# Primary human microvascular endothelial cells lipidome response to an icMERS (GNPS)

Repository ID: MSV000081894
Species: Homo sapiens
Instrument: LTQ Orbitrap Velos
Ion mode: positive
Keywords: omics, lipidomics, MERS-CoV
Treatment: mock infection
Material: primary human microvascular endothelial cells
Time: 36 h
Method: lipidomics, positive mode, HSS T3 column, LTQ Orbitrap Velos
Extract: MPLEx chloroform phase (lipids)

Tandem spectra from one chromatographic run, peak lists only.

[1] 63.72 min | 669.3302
idx m/z I
1 295.2599 350
2 311.3636 48
3 312.3686 51
4 328.3166 113
5 329.3582 69
6 340.0258 128
7 356.4369 197
8 357.4346 73
9 385.2628 99
10 556.4929 83
11 557.4491 55
12 611.7153 154
13 612.5361 999
14 613.4991 870
15 633.6252 56
16 650.6638 883
17 651.6644 552
18 652.3310 378

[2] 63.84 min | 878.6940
idx m/z I
1 184.0371 999
2 311.2941 58
3 312.3276 61
4 737.7371 160
5 819.6821 40

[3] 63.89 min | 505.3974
idx m/z I
1 137.1723 56
2 151.1630 141
3 295.1911 50
4 379.3822 43
5 449.4757 72
6 469.4684 57
7 487.5596 999
8 488.5897 160

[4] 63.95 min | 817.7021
idx m/z I
1 184.0873 999
2 185.0421 261
3 186.0348 90
4 632.6805 45
5 799.7184 312

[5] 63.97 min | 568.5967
idx m/z I
1 267.2677 381
2 268.2711 457
3 269.2741 91
4 296.3301 90
5 300.3253 39
6 301.3287 18
7 549.5785 21
8 550.5900 30
9 568.6002 999

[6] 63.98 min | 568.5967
idx m/z I
1 268.3242 999
2 269.2970 139
3 301.3731 169
4 549.6882 55
5 550.6778 140

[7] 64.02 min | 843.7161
idx m/z I
1 184.0057 999
2 185.0114 223
3 186.0116 77
4 658.6223 109
5 825.7063 415

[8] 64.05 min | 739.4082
idx m/z I
1 337.3691 43
2 339.9444 241
3 347.3505 294
4 365.3491 999
5 370.4005 142
6 614.6311 69
7 615.6782 63
8 683.6873 43
9 720.9236 68
10 722.2028 634

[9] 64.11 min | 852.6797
idx m/z I
1 184.0394 999
2 711.7113 218
3 792.7157 50
4 793.7374 67
5 835.3874 122

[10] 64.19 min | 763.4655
idx m/z I
1 184.0621 87
2 321.9795 237
3 389.4329 444
4 406.8127 66
5 407.4373 999
6 746.2809 343

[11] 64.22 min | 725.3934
idx m/z I
1 333.3957 256
2 340.0038 213
3 351.3187 999
4 364.3456 52
5 365.2353 46
6 538.6121 41
7 669.5933 228
8 706.6509 282
9 707.8358 557
10 708.4858 412

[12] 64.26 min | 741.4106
idx m/z I
1 340.0933 192
2 342.1304 181
3 347.4103 169
4 349.4318 91
5 363.3239 77
6 365.3870 912
7 366.4254 297
8 419.2831 90
9 467.4889 258
10 468.4604 501
11 552.7028 159
12 566.5175 80
13 615.6461 75
14 624.7345 159
15 678.7780 74
16 681.8712 107
17 683.7100 123
18 685.5433 134
19 706.0209 105
20 723.1318 199
21 723.8187 999
22 724.6010 592

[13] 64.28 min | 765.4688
idx m/z I
1 322.0397 217
2 323.0870 132
3 323.9745 138
4 389.4546 359
5 391.4402 356
6 407.4481 999
7 408.4907 612
8 409.4325 854
9 580.6641 102
10 619.7295 47
11 641.7565 59
12 667.6580 87
13 709.7079 159
14 746.1775 79
15 747.1006 96
16 748.3295 994

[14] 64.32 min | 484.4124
idx m/z I
1 232.1691 135
2 465.5218 8
3 484.4133 999

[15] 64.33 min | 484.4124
idx m/z I
1 232.1757 999
2 233.2099 173
3 466.4929 143
4 467.4849 108

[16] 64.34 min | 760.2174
idx m/z I
1 147.0652 64
2 149.0445 194
3 184.0729 999
4 221.0838 138
5 225.0427 65
6 281.0504 248
7 282.0507 94
8 283.0475 118
9 299.0610 148
10 300.0608 53
11 301.0581 65
12 341.0170 129
13 342.0171 73
14 343.0151 117
15 355.0693 78
16 357.0659 66
17 359.0275 89
18 360.0274 47
19 361.0254 66
20 415.0356 91
21 416.0363 59
22 417.0337 110

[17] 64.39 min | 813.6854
idx m/z I
1 184.0391 999
2 511.3593 55
3 512.4384 75
4 608.7270 42
5 628.5883 124
6 633.6918 96
7 651.6616 44
8 671.6971 48
9 672.6704 325
10 715.6877 57
11 778.7003 68
12 794.9515 55
13 795.7550 838

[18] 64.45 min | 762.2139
idx m/z I
1 184.0932 999
2 281.0464 496
3 282.0859 326
4 283.0648 687
5 284.1258 204
6 285.0781 156
7 343.0571 152
8 357.1109 120
9 430.1747 168
10 431.1266 392
11 432.1128 219
12 433.1538 284
13 503.1835 122
14 504.2310 204
15 505.1548 736
16 506.1985 450
17 507.1235 725
18 577.5830 347
19 619.8812 111
20 620.7700 611
21 621.7118 354
22 744.9911 255

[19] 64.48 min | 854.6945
idx m/z I
1 184.0616 999
2 185.0099 67
3 713.7014 155
4 795.6703 58
5 836.8465 46

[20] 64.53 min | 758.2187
idx m/z I
1 147.0652 188
2 149.0444 569
3 167.0549 44
4 184.0728 137
5 207.0318 110
6 221.0837 488
7 225.0423 250
8 239.0942 129
9 266.9985 65
10 281.0503 999
11 285.0085 109
12 299.0609 676
13 326.9649 121
14 341.0167 729
15 344.9754 141
16 355.0690 461
17 359.0274 458
18 400.9826 50
19 415.0355 566
20 429.0868 168
21 475.0006 75
22 503.1080 45

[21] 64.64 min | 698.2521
idx m/z I
1 147.0652 160
2 149.0445 438
3 167.0549 48
4 207.0319 247
5 209.0110 44
6 221.0838 999
7 225.0424 550
8 239.0943 289
9 281.0503 428
10 295.1022 321
11 299.0609 266
12 355.0691 93
13 369.1208 133

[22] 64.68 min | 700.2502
idx m/z I
1 147.0652 197
2 149.0444 528
3 151.0412 87
4 207.0318 231
5 209.0272 87
6 221.0837 999
7 222.0843 261
8 223.0801 308
9 225.0424 548
10 226.0422 153
11 227.0385 166
12 239.0943 264
13 241.0912 87
14 281.0503 349
15 282.0509 131
16 283.0475 175
17 295.1021 243
18 296.1026 114
19 297.0992 150
20 299.0611 220
21 301.0585 123
22 371.1180 94

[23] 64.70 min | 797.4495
idx m/z I
1 184.0728 999
2 185.0763 41
3 264.2676 160
4 265.2710 132
5 423.4189 64

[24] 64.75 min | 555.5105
idx m/z I
1 145.1512 70
2 173.1056 242
3 201.1384 999
4 202.1331 55
5 219.1505 88
6 243.2543 104
7 499.5153 47
8 537.5654 151
9 538.5527 140

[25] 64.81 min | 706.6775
idx m/z I
1 124.9991 58
2 184.0727 999
3 264.2667 55
4 327.0769 140
5 328.0796 70
6 453.2175 92
7 454.2216 120
8 580.3605 76
9 706.6712 49

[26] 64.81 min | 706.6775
idx m/z I
1 184.0672 339
2 407.3117 110
3 409.3389 92
4 453.3091 51
5 454.2798 52
6 579.3843 332
7 580.4066 999
8 581.4819 59
9 601.5505 204
10 630.7018 293
11 646.8088 46
12 648.6766 576
13 650.7120 48
14 661.7117 49
15 670.6999 64
16 671.6739 147
17 688.0584 54
18 688.7513 410
19 689.7296 488

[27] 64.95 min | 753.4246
idx m/z I
1 340.0450 224
2 361.3409 378
3 379.3679 999
4 697.5235 162
5 736.1738 498

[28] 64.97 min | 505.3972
idx m/z I
1 137.1568 104
2 151.1862 137
3 193.2497 76
4 281.3383 49
5 283.2556 122
6 295.3357 43
7 323.3285 54
8 337.1992 54
9 435.5214 42
10 449.5221 119
11 459.5207 41
12 463.5672 46
13 469.5648 91
14 487.4975 999
15 488.4564 111

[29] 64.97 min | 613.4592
idx m/z I
1 264.2679 413
2 265.2714 112
3 333.1476 64
4 389.2103 284
5 445.2725 999
6 483.3250 61
7 496.5445 95
8 500.3275 283
9 501.3352 491
10 539.3866 112
11 557.3981 234

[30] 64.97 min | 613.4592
idx m/z I
1 264.2500 130
2 496.5823 59
3 501.3590 254
4 557.3810 999
